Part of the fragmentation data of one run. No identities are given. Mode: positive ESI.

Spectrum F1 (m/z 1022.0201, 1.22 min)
943.9799 (100)  751.6508 (40)  503.8490 (34)  685.4368 (30)  944.9773 (27)  758.0378 (25)  526.4849 (24)  931.9736 (23)  943.9252 (23)  605.9448 (23)  688.3215 (22)  747.7216 (20)  948.5434 (20)  892.2846 (20)  415.2072 (19)  773.8965 (18)  1001.9554 (18)  419.3461 (16)  419.8598 (16)  670.6611 (16)  943.9385 (16)  991.1673 (16)  945.0220 (13)  679.0528 (9)

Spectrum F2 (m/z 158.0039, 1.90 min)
133.9735 (100)  124.9702 (87)  132.9617 (69)  99.9112 (49)  110.9870 (15)

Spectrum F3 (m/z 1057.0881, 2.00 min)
136.0763 (100)  487.1035 (46)  301.8707 (44)  945.1578 (40)  1040.9618 (40)  943.9857 (38)  900.2883 (35)  511.8064 (34)  859.0748 (34)  857.1157 (31)  821.5800 (30)  944.0507 (30)  357.8768 (29)  526.8831 (29)  905.2159 (27)  944.9694 (26)  869.6896 (25)  775.4597 (24)  1054.8529 (23)  745.6559 (22)  1039.9282 (22)  885.8941 (21)  304.7095 (17)  945.9963 (16)  766.6171 (15)  258.1829 (7)  428.7239 (4)

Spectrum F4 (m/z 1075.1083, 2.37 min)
154.0917 (100)  159.0713 (56)  133.9803 (44)  988.9073 (42)  49.9702 (40)  791.9688 (38)  821.9333 (37)  876.4641 (35)  155.0926 (33)  619.0726 (28)  923.9711 (27)  921.4983 (24)  967.4564 (24)  720.6772 (23)  949.9730 (20)  451.8544 (19)  647.3079 (5)

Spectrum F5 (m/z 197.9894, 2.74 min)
156.9628 (100)  116.9832 (45)  174.9658 (45)  138.9613 (36)  157.0546 (11)

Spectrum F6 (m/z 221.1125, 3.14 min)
221.1089 (100)  164.0524 (78)  105.0692 (44)  121.0871 (42)  130.0634 (39)  120.0767 (36)  131.0717 (30)  165.0529 (27)  134.1048 (21)  147.0871 (20)  164.0117 (20)  106.0663 (16)  146.9026 (15)  77.0036 (15)  211.1509 (15)  74.8929 (14)  132.0740 (14)  165.0254 (14)  119.0697 (14)  100.0246 (13)  103.0512 (12)  160.1677 (12)  191.0030 (12)  148.1040 (12)  90.0381 (12)  133.0716 (11)  78.9670 (11)  56.0765 (11)

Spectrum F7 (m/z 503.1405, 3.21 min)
221.1091 (100)  222.1091 (61)  283.0287 (51)  225.0041 (41)  253.9863 (34)  285.0279 (33)  192.9334 (31)  153.8114 (27)  254.9868 (25)  350.9376 (24)  255.9395 (23)  229.0376 (22)  236.9963 (22)  245.9827 (22)  281.2650 (21)  370.8736 (21)  438.8468 (21)  358.8263 (20)  444.8252 (20)  284.7741 (20)  301.0384 (20)  436.0452 (20)  127.9403 (19)  196.8624 (19)  256.0605 (19)  208.9874 (19)  372.9886 (19)  245.1375 (18)

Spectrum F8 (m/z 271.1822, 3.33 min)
198.1222 (100)  184.1098 (80)  170.0976 (72)  185.1180 (70)  212.1431 (53)  197.1241 (45)  185.9917 (43)  174.1324 (41)  217.2243 (40)  168.0783 (38)  242.1521 (37)  179.9665 (35)  182.0954 (35)  218.0788 (35)  183.8724 (34)  171.1043 (34)  172.0559 (34)  211.0933 (34)  186.1220 (33)  210.1263 (33)  166.0702 (31)  176.9381 (31)  161.0710 (30)  131.0820 (29)  167.0721 (29)  244.9227 (29)  94.8579 (29)  155.9318 (29)

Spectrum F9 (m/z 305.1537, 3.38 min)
191.0939 (100)  122.0729 (51)  250.0900 (39)  121.0640 (38)  131.0462 (37)  179.0862 (35)  239.1050 (34)  190.0810 (33)  160.0731 (31)  265.0916 (30)  268.1001 (28)  176.0654 (27)  224.0806 (27)  195.0776 (26)  117.0668 (25)  174.0901 (25)  267.0983 (25)  177.0769 (24)  213.0855 (24)  133.0330 (24)  159.0695 (23)  144.0520 (23)  189.0767 (23)  196.0870 (23)  153.0522 (22)  158.0723 (21)  206.0779 (21)  138.0565 (21)

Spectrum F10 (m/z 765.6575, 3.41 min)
305.1501 (100)  305.3505 (23)  60.0372 (22)  311.0833 (21)  535.2264 (19)  154.0980 (17)  306.1552 (16)  191.0939 (15)  275.1172 (15)  280.1080 (15)  387.1572 (14)  198.0455 (14)  305.3249 (14)  198.0959 (14)  566.3231 (13)  446.8931 (13)  328.0932 (13)  467.8684 (13)  282.1103 (12)  609.3215 (12)  713.6902 (12)  567.2479 (12)  631.2677 (12)  666.1239 (12)  252.1108 (12)  382.1740 (12)  482.8478 (12)  537.2451 (12)

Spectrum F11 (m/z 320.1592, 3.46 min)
197.0915 (100)  191.0967 (60)  184.0992 (47)  167.0823 (46)  160.0732 (38)  201.8788 (37)  161.0533 (35)  198.0894 (35)  176.0682 (34)  106.0692 (33)  169.1028 (33)  202.0995 (33)  242.1118 (33)  148.0678 (33)  187.1008 (32)  258.0935 (32)  152.0701 (31)  233.0894 (31)  103.0571 (30)  122.0655 (30)  188.0857 (30)  236.0707 (30)  174.0956 (29)  192.0223 (29)  205.0956 (29)  304.0847 (29)  133.0605 (29)  183.0986 (29)

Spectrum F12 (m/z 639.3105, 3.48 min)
637.3199 (100)  607.2866 (48)  222.1080 (37)  173.0804 (35)  172.0701 (33)  594.2883 (31)  379.1678 (28)  380.1695 (27)  381.1768 (23)  550.2254 (22)  621.2865 (21)  144.0791 (19)  93.0732 (19)  320.1355 (19)  574.2839 (19)  204.0989 (18)  160.0695 (18)  105.0037 (18)  605.2988 (17)  216.1254 (17)  565.2385 (17)  578.2460 (17)  194.0740 (16)  337.1274 (16)  468.8327 (16)  525.1207 (16)  175.0894 (16)  227.1083 (16)

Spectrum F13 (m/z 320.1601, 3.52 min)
167.0872 (100)  294.1090 (97)  82.0186 (68)  175.0792 (64)  310.1427 (62)  296.0818 (59)  91.9876 (58)  152.0882 (57)  162.9174 (57)  146.1003 (56)  229.0903 (56)  173.0909 (55)  195.0817 (55)  197.0903 (55)  67.0976 (54)  161.0504 (54)  258.0898 (54)  163.9861 (53)  209.0908 (52)  311.1214 (52)  164.0811 (51)  143.0181 (50)  166.0842 (50)  281.0840 (50)  306.1074 (49)  265.0955 (48)  196.0893 (47)  250.1013 (47)

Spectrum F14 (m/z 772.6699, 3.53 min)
312.1573 (100)  580.2699 (37)  313.1611 (32)  623.3183 (16)  381.4111 (16)  103.0549 (15)  200.0782 (15)  549.2145 (14)  622.2903 (14)  325.9223 (12)  645.3012 (12)  381.1724 (12)  314.1655 (11)  227.1033 (11)  284.0990 (11)  313.6676 (11)  195.0928 (11)  281.1278 (10)  274.1272 (10)  297.1342 (10)  368.9133 (10)  410.0565 (10)  677.9715 (10)  267.1270 (9)  581.2348 (9)  198.1013 (9)  226.1044 (9)  314.6737 (9)

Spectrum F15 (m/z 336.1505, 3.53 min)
106.0431 (100)  109.0433 (45)  170.1887 (42)  266.0871 (39)  130.0629 (39)  168.9447 (39)  174.0993 (39)  214.1059 (38)  94.0646 (37)  108.0383 (37)  117.0648 (37)  237.0805 (37)  91.0546 (36)  222.0970 (36)  158.0687 (36)  190.0770 (35)  215.0936 (33)  146.0329 (31)  181.1054 (31)  279.0958 (31)  280.1109 (31)  282.1065 (31)  231.9751 (30)  252.0282 (30)  107.0449 (30)  177.0755 (30)  183.0175 (30)  234.0532 (30)

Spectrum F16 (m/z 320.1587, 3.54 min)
198.0989 (100)  197.0945 (53)  137.0596 (50)  161.0587 (47)  122.0721 (45)  174.0863 (43)  190.0870 (41)  146.0956 (37)  195.0809 (32)  175.1033 (30)  131.0690 (29)  188.0789 (29)  162.0575 (27)  200.0644 (27)  196.0672 (26)  212.0775 (25)  171.0807 (25)  205.1182 (25)  227.0814 (25)  178.0827 (24)  194.0741 (24)  220.0942 (24)  191.0946 (23)  204.0933 (23)  91.0528 (23)  205.0870 (23)  219.0673 (23)  223.1723 (23)

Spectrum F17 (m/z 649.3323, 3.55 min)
649.3265 (100)  592.2647 (66)  561.2458 (37)  381.1764 (37)  578.2535 (36)  593.2805 (32)  379.1623 (31)  190.0890 (31)  174.0880 (28)  618.2873 (26)  620.2819 (25)  456.2140 (24)  563.1963 (23)  562.2285 (23)  619.2798 (23)  380.1828 (22)  176.1067 (20)  335.1616 (20)  499.2808 (19)  430.2047 (19)  333.1378 (19)  135.0029 (18)  382.1786 (18)  197.0523 (18)  595.2933 (17)  323.1081 (17)  293.1101 (17)  548.2713 (17)

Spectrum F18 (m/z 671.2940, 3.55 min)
580.2772 (100)  106.0385 (91)  579.2579 (87)  578.2436 (69)  191.1021 (56)  635.3019 (49)  211.0758 (48)  433.1697 (48)  176.0680 (47)  591.2737 (47)  222.0824 (45)  533.1790 (44)  366.1722 (43)  105.0283 (42)  225.0823 (42)  581.2766 (42)  177.0889 (41)  159.0714 (40)  176.1182 (40)  593.2596 (40)  609.5029 (40)  394.9359 (39)  550.2024 (39)  315.0661 (38)  528.8127 (38)  543.6718 (37)  641.2761 (36)  431.1588 (35)

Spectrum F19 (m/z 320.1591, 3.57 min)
198.1000 (100)  174.0683 (52)  122.0733 (48)  175.0786 (46)  250.0984 (46)  121.0646 (45)  190.0891 (36)  107.0511 (35)  206.0714 (33)  160.0751 (29)  260.0924 (27)  252.1074 (27)  146.0667 (26)  168.0741 (26)  110.0966 (25)  183.0820 (25)  144.0842 (25)  191.0635 (25)  157.0919 (24)  189.9619 (24)  191.0828 (24)  253.8866 (24)  130.0720 (24)  130.9907 (24)  147.0788 (24)  208.0947 (23)  251.1003 (23)  168.8776 (23)

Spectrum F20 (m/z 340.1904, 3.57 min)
324.1232 (100)  128.1037 (54)  167.0837 (33)  211.8948 (33)  186.0539 (31)  340.1951 (31)  202.0813 (29)  308.0857 (29)  272.0914 (29)  310.0974 (28)  110.9786 (27)  145.0438 (26)  226.0927 (26)  191.0855 (26)  203.9909 (26)  226.1914 (26)  152.0098 (25)  325.0536 (25)  296.1369 (25)  144.0579 (24)  208.0820 (24)  203.0624 (23)  234.0838 (23)  289.7768 (23)  325.1226 (23)  184.9533 (22)  281.0981 (21)  175.0764 (20)

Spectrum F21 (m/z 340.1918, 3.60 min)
128.1060 (100)  167.0849 (59)  181.0851 (38)  108.0481 (36)  168.0896 (36)  268.0975 (36)  183.0284 (35)  209.9870 (35)  252.1201 (35)  208.0992 (34)  260.7733 (34)  200.0334 (33)  163.0700 (31)  280.1012 (31)  320.0421 (30)  179.0330 (29)  238.0931 (29)  287.0119 (29)  232.0996 (27)  253.8137 (27)  192.0966 (26)  294.3415 (26)  221.9430 (23)  285.0092 (23)  166.0495 (22)  171.0572 (22)  106.0404 (21)  310.1079 (21)

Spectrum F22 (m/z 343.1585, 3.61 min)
106.0417 (100)  174.0903 (40)  161.0651 (33)  279.1032 (31)  165.0646 (29)  196.0867 (28)  251.1087 (27)  249.0932 (26)  253.1136 (26)  145.0634 (26)  192.0928 (24)  108.0394 (24)  213.0887 (24)  230.0922 (24)  264.1027 (22)  278.1163 (22)  207.0791 (21)  221.0545 (21)  221.0920 (20)  160.0686 (19)  206.0744 (19)  163.0701 (18)  249.1055 (17)  251.0711 (17)  265.0885 (17)  135.0816 (17)  170.0763 (17)  190.0738 (17)

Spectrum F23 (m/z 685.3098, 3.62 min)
592.2703 (100)  649.3265 (81)  594.2778 (54)  176.1054 (52)  106.0427 (45)  174.0846 (39)  191.1176 (34)  191.0962 (31)  593.2693 (30)  177.0837 (29)  579.2606 (29)  108.0393 (28)  216.1022 (28)  190.0840 (27)  562.2240 (25)  560.2507 (25)  177.1041 (24)  381.1786 (22)  175.0915 (22)  486.2101 (19)  107.0595 (18)  162.0907 (18)  364.1584 (18)  277.1313 (18)  192.0875 (18)  313.1403 (18)  548.8310 (18)  91.9228 (17)

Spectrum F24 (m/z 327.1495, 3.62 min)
197.0917 (100)  174.0710 (50)  198.0987 (35)  182.0578 (34)  189.0794 (33)  175.0808 (33)  188.0663 (27)  164.0705 (23)  175.0595 (23)  172.0778 (21)  163.8895 (20)  159.0693 (19)  183.0851 (18)  220.0948 (18)  271.0814 (17)  143.1017 (17)  158.0915 (17)  146.1005 (17)  249.2243 (17)  178.0926 (16)  251.1069 (16)  261.0886 (16)  293.8604 (16)  160.0772 (16)  186.0968 (16)  220.0702 (16)  253.0851 (16)  107.0456 (15)

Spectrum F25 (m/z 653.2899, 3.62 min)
635.2699 (100)  379.1637 (84)  636.2653 (77)  144.0790 (45)  380.1641 (37)  173.0860 (34)  99.0160 (30)  575.2737 (30)  608.2804 (29)  607.2905 (25)  416.8115 (25)  635.9801 (25)  300.9379 (23)  630.6557 (23)  380.1318 (22)  396.1909 (22)  201.0144 (22)  382.1701 (21)  409.8879 (21)  143.0731 (20)  364.1394 (20)  637.2437 (20)  172.0809 (19)  174.0883 (19)  458.8500 (19)  459.0077 (19)  565.2816 (18)  363.1624 (18)

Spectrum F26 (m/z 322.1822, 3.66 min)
167.0848 (100)  110.0997 (27)  128.1000 (21)  322.1780 (20)  144.8663 (19)  152.0588 (19)  205.1094 (18)  115.9777 (17)  210.0473 (15)  114.0927 (14)  168.0843 (14)  93.0155 (13)  258.8866 (13)  165.0622 (12)  167.9217 (12)  248.9035 (12)  253.0815 (12)  166.9791 (11)  178.1046 (11)  96.0771 (10)  265.1139 (10)  288.0545 (10)  167.1669 (4)  247.9655 (3)

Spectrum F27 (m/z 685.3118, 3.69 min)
685.3029 (100)  106.0426 (70)  592.2650 (55)  649.3246 (47)  593.2744 (28)  578.2529 (28)  190.0859 (26)  607.2865 (26)  192.0965 (24)  594.2717 (24)  176.1037 (22)  191.0929 (22)  650.3468 (21)  534.2316 (20)  548.2103 (18)  577.2481 (18)  307.1078 (17)  174.0639 (16)  177.0989 (16)  540.4370 (16)  648.0625 (16)  263.8743 (16)  268.1430 (16)  372.1470 (16)  507.2325 (16)  121.0630 (16)  549.2220 (16)  108.0386 (16)

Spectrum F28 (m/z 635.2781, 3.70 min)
379.1659 (100)  174.0893 (80)  635.2742 (68)  336.1238 (58)  172.0761 (47)  361.1532 (44)  173.0824 (43)  381.1754 (41)  380.1687 (39)  603.2438 (36)  346.1292 (33)  365.1461 (32)  144.0804 (31)  173.0892 (30)  158.0938 (29)  382.1774 (28)  360.3546 (27)  177.1080 (27)  479.8168 (27)  318.1350 (26)  527.6048 (26)  137.9745 (25)  175.0526 (25)  222.1031 (25)  352.1912 (25)  145.0893 (24)  207.0525 (23)  347.1358 (23)

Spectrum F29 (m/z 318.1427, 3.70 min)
174.0721 (100)  197.0981 (31)  160.0775 (26)  121.0696 (26)  172.0789 (26)  159.9687 (22)  249.1203 (22)  204.0965 (21)  173.0543 (20)  186.9944 (20)  158.0450 (19)  169.0845 (19)  183.0795 (17)  130.0788 (17)  167.0667 (16)  224.0740 (16)  141.0588 (16)  145.0908 (16)  170.0616 (16)  210.2148 (16)  228.0901 (16)  189.0766 (16)  201.0649 (16)  261.0626 (16)  301.0929 (16)  305.1055 (16)  109.0850 (15)  186.0819 (15)

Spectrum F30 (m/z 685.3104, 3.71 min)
685.3029 (100)  106.0414 (31)  592.2673 (26)  649.3232 (26)  594.2826 (22)  595.2832 (21)  650.3358 (14)  578.2543 (13)  108.0376 (12)  607.2742 (12)  593.2744 (10)  241.1217 (8)  579.2599 (8)  562.2322 (7)  608.2869 (7)  191.0918 (6)  190.0835 (6)  548.2413 (6)  563.2451 (6)  564.2384 (6)  205.1080 (5)  366.1660 (5)  176.1036 (5)  621.2898 (5)  651.3327 (5)  354.1646 (4)  565.2357 (4)  204.1059 (4)

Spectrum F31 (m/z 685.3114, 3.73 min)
685.3044 (100)  106.0424 (63)  649.3284 (42)  592.2626 (29)  594.2890 (26)  650.3329 (19)  593.2703 (18)  108.0389 (14)  595.2815 (13)  607.2787 (12)  578.2559 (12)  608.2766 (11)  564.2420 (10)  162.0930 (9)  596.2919 (9)  340.1414 (8)  227.1061 (8)  621.2839 (8)  563.2439 (8)  591.3031 (8)  576.2423 (7)  532.2285 (7)  609.2991 (7)  656.2804 (7)  513.8173 (7)  579.2679 (7)  633.2823 (7)  562.2252 (7)

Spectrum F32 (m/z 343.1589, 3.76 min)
106.0417 (100)  108.0384 (28)  211.0711 (16)  190.0831 (14)  178.0807 (14)  107.0465 (14)  188.0831 (12)  137.0573 (12)  195.0781 (11)  161.0844 (10)  152.0620 (10)  282.1124 (10)  191.0858 (10)  174.0665 (9)  204.0995 (9)  193.1065 (9)  144.0578 (9)  238.1004 (9)  179.0782 (9)  225.0553 (8)  251.1155 (8)  223.0727 (8)  213.0859 (8)  277.1177 (8)  134.0685 (8)  253.0848 (8)  270.0841 (8)  122.0735 (7)

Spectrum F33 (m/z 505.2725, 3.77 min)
322.1802 (100)  323.1860 (23)  384.8239 (18)  110.0934 (18)  195.8024 (17)  360.0071 (17)  137.0688 (17)  189.9371 (15)  210.1094 (15)  193.0936 (15)  222.9076 (14)  153.1332 (14)  80.9496 (13)  291.0452 (13)  307.8896 (13)  218.8787 (13)  131.0658 (12)  280.1543 (12)  167.0779 (12)  325.0104 (12)  107.0470 (12)  143.0134 (12)  194.1146 (11)  503.3089 (11)  356.9058 (11)  145.0605 (11)  335.8495 (11)  402.1991 (11)

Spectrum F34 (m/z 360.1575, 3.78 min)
146.0710 (100)  358.1552 (59)  165.0693 (57)  118.0444 (37)  338.7769 (34)  146.0424 (31)  160.1296 (31)  149.0731 (31)  164.0844 (29)  155.0725 (27)  347.1624 (27)  80.9638 (26)  92.0232 (25)  184.0905 (25)  148.0641 (25)  149.0255 (24)  161.0603 (24)  295.0583 (24)  167.0856 (23)  207.0550 (22)  152.0733 (22)  168.0867 (22)  112.1135 (19)  224.0140 (19)  221.8714 (14)  161.1487 (8)  132.9775 (8)  171.1584 (7)

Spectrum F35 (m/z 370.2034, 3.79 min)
167.0912 (100)  352.1882 (80)  221.0154 (60)  123.0903 (58)  166.0792 (55)  284.8708 (54)  168.0892 (53)  353.2111 (53)  190.0575 (52)  162.0875 (50)  124.0683 (49)  128.0638 (47)  134.9979 (46)  144.1030 (46)  172.1284 (46)  228.1228 (41)  140.1034 (40)  231.8626 (38)  338.1618 (36)  142.1220 (31)  284.8943 (23)  334.2096 (21)  215.1780 (18)  166.1107 (9)

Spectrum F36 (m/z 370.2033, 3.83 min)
140.1075 (100)  152.0651 (42)  252.8478 (40)  72.0475 (39)  106.0425 (38)  124.1153 (37)  243.0636 (32)  145.0583 (31)  126.0854 (31)  158.1116 (31)  210.9979 (31)  310.8974 (30)  352.2003 (30)  114.0862 (29)  166.0780 (29)  313.1931 (28)  165.0766 (28)  161.1165 (27)  167.0841 (27)  168.0976 (27)  140.9385 (26)  164.0451 (26)  353.2085 (22)  141.1087 (14)  123.1195 (9)

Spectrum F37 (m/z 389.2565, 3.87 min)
389.2513 (100)  139.0521 (42)  325.8904 (39)  273.8772 (37)  158.0239 (34)  251.9907 (34)  150.0262 (33)  72.9252 (32)  145.0990 (32)  387.2332 (32)  95.0887 (31)  197.9530 (31)  287.0222 (31)  147.9757 (28)  329.1828 (27)  196.1091 (25)  168.7949 (21)  211.1452 (12)  372.1627 (6)

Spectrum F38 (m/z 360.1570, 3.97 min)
167.0862 (100)  146.0722 (98)  358.1534 (81)  165.0704 (39)  166.0767 (30)  94.0234 (28)  152.0598 (20)  168.0874 (15)  164.0888 (14)  151.0886 (13)  92.0263 (13)  113.1128 (13)  166.0496 (13)  115.0537 (13)  52.0311 (11)  158.8632 (11)  144.1727 (11)  236.0736 (11)  274.0716 (11)  166.1090 (10)  148.0718 (10)  152.0172 (10)  335.1134 (10)  79.0697 (9)  118.0358 (9)  120.0388 (9)  178.0517 (9)  248.9227 (9)

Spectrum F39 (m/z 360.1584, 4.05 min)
146.0708 (100)  358.1541 (83)  167.0857 (74)  92.0268 (61)  148.0721 (54)  152.0619 (41)  149.0719 (26)  147.0747 (25)  94.0213 (23)  166.0768 (23)  139.0096 (19)  198.1263 (18)  150.0406 (17)  55.0025 (17)  164.0823 (16)  354.3270 (16)  113.0555 (16)  145.9054 (16)  167.1231 (16)  166.1058 (15)  118.0420 (14)  148.0263 (14)  239.2920 (14)  165.0669 (13)  105.9419 (13)  167.9320 (13)  358.0382 (13)  112.9878 (13)

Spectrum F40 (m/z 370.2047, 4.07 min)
167.0845 (100)  140.1065 (54)  165.0697 (34)  152.0617 (29)  352.1893 (24)  168.0878 (17)  140.1289 (16)  353.1907 (13)  141.1098 (12)  166.0760 (10)  126.0888 (10)  138.0929 (10)  157.1028 (10)  165.0868 (8)  95.9600 (8)  115.1368 (7)  123.0816 (7)  52.9221 (6)  74.9273 (6)  98.0950 (6)  76.9024 (6)  95.0847 (6)  114.0927 (6)  117.8737 (6)  153.0666 (6)  368.3705 (6)  124.0684 (6)  173.1066 (6)

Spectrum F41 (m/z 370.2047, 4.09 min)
167.0849 (100)  140.1066 (64)  352.1878 (43)  168.0849 (14)  152.0608 (12)  166.0761 (10)  158.1189 (9)  353.1900 (8)  110.0579 (8)  126.0909 (6)  141.1076 (6)  112.0742 (6)  338.1772 (6)  128.9779 (4)  93.0557 (4)  289.1299 (4)  140.9170 (4)  166.9596 (4)  251.0623 (4)  138.0937 (4)  143.0848 (4)  308.1601 (4)  105.0037 (4)  169.0974 (4)  106.0606 (4)  91.9895 (4)  125.8283 (4)  142.1222 (4)

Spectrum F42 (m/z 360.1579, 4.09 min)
167.0851 (100)  358.1547 (82)  148.0701 (78)  146.0736 (58)  168.0918 (43)  166.0757 (29)  94.0235 (29)  92.0268 (28)  152.0597 (26)  165.0650 (22)  251.1475 (19)  110.0642 (18)  302.3444 (16)  120.0337 (16)  219.0613 (16)  65.9547 (15)  147.0796 (15)  158.9684 (15)  169.0974 (15)  216.0727 (14)  93.0271 (14)  97.0864 (14)  118.0449 (13)  222.0556 (13)  295.1306 (13)  149.0773 (11)  164.0830 (11)  226.1105 (11)

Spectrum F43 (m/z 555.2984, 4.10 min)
322.1799 (100)  128.0681 (69)  198.1244 (57)  201.1344 (48)  308.1619 (48)  142.0864 (27)  281.1960 (26)  493.2692 (24)  323.1807 (23)  167.0839 (22)  309.1673 (21)  129.0715 (17)  130.0803 (17)  541.5711 (17)  108.0811 (16)  112.0694 (16)  202.1356 (16)  137.0898 (15)  339.3236 (15)  166.0777 (15)  189.1397 (15)  231.9691 (15)  552.2628 (15)  100.0165 (15)  100.0862 (15)  114.0879 (15)  198.1741 (15)  126.0896 (14)

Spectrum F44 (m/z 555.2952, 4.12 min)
322.1788 (100)  128.0685 (82)  167.0807 (59)  201.1313 (51)  323.1821 (41)  308.1643 (39)  126.0919 (31)  493.2708 (30)  198.1214 (24)  174.8973 (20)  96.0811 (19)  128.1024 (19)  142.0906 (19)  313.0097 (19)  125.1572 (18)  100.0853 (18)  144.1104 (18)  170.0911 (18)  412.0422 (17)  65.9079 (16)  165.0585 (16)  321.1647 (16)  96.0421 (16)  110.0931 (16)  468.2771 (16)  195.0791 (15)  341.2844 (15)  494.2634 (15)

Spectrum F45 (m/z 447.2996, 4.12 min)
386.1097 (100)  124.9947 (98)  350.2256 (85)  145.0486 (81)  445.2245 (81)  360.8196 (71)  300.8755 (67)  369.9924 (63)  236.0246 (56)  215.1259 (50)  431.2372 (35)  445.3079 (21)

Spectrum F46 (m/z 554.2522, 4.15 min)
536.2357 (100)  500.2119 (60)  518.2219 (59)  501.2165 (44)  519.2353 (26)  537.2390 (22)  248.0327 (17)  502.2174 (16)  98.1031 (14)  519.2081 (14)  538.2274 (14)  539.2561 (13)  204.9701 (12)  444.1372 (12)  518.2853 (12)  306.6932 (12)  308.1620 (12)  413.6521 (11)  150.9883 (11)  123.1172 (11)  148.0025 (11)  216.1285 (11)  239.0063 (11)  318.1544 (11)  495.7251 (11)  474.2227 (10)  503.2023 (10)  516.1953 (10)

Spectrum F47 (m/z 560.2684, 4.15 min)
554.2454 (100)  542.2449 (50)  296.2536 (45)  518.2365 (42)  318.0160 (40)  521.2289 (40)  199.1253 (39)  356.8310 (38)  543.2578 (37)  273.2880 (35)  346.1555 (34)  502.2429 (33)  124.9548 (32)  169.9891 (32)  558.2440 (32)  278.2291 (31)  555.2583 (31)  203.9996 (30)  335.1208 (30)  446.9226 (30)  469.2126 (30)  558.6618 (30)  526.1161 (29)  544.2477 (29)  557.2381 (29)  503.2155 (28)  322.6577 (27)  558.7371 (27)

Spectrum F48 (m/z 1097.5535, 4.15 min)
560.2609 (100)  1097.5392 (53)  561.2628 (29)  1091.5205 (11)  562.2556 (10)  1061.5547 (9)  1056.5089 (8)  920.8228 (8)  297.8487 (7)  500.2377 (7)  554.2344 (7)  537.2036 (6)  460.3177 (6)  237.2433 (6)  552.2354 (6)  250.9523 (6)  542.9762 (6)  1077.5215 (6)  1094.4847 (6)  93.9587 (5)  544.1688 (5)  838.0640 (5)  504.5203 (5)  559.4194 (5)  563.9857 (5)  777.8453 (5)  949.3790 (5)  1077.5757 (5)

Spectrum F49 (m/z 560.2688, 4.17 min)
560.2650 (100)  554.2390 (7)  556.2934 (5)  486.2257 (5)  223.0030 (5)  142.1224 (5)  355.3025 (5)  387.9073 (5)  502.9748 (5)  542.2680 (5)  309.9189 (5)  504.2023 (5)  96.9925 (4)  397.9321 (4)  525.2126 (4)  558.3279 (4)  466.5176 (4)  504.2388 (4)  354.2004 (4)  440.0696 (4)  555.2471 (4)  431.2005 (4)  527.1713 (4)  540.2318 (4)  470.8956 (4)  206.1287 (4)  349.0685 (4)  415.1715 (4)

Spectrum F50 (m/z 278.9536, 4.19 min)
109.0282 (100)  235.9310 (35)  124.0471 (33)  151.0397 (29)  125.0571 (23)  184.1180 (19)  110.0297 (16)  108.0202 (15)  186.9619 (14)  68.9774 (14)  247.1141 (12)  202.1645 (11)  239.1909 (8)  151.1204 (5)  204.2441 (5)  109.1038 (5)  152.0491 (4)  107.8951 (4)  150.8685 (4)  151.0715 (3)  106.0794 (2)

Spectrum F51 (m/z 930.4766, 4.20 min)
322.1781 (100)  323.1837 (23)  324.1881 (13)  426.2016 (7)  220.0761 (6)  288.9170 (6)  509.8453 (6)  671.1286 (6)  240.8529 (5)  175.9493 (5)  762.1271 (5)  926.6541 (5)  468.7298 (5)  669.2662 (5)  915.5876 (5)  365.2188 (5)  439.6520 (5)  370.3526 (5)  397.2136 (5)  557.9939 (5)  187.8693 (5)  321.8716 (5)  299.1279 (5)  139.9737 (4)  439.1347 (4)  496.2348 (4)  719.3694 (4)  927.2177 (4)

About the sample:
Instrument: maXis
Study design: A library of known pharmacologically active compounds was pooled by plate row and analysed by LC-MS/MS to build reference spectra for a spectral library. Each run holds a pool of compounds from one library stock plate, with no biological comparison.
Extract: methanol
Run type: standard
Dose: 10 µM
Dataset: NIH Pharmacologically Active Library
Accession: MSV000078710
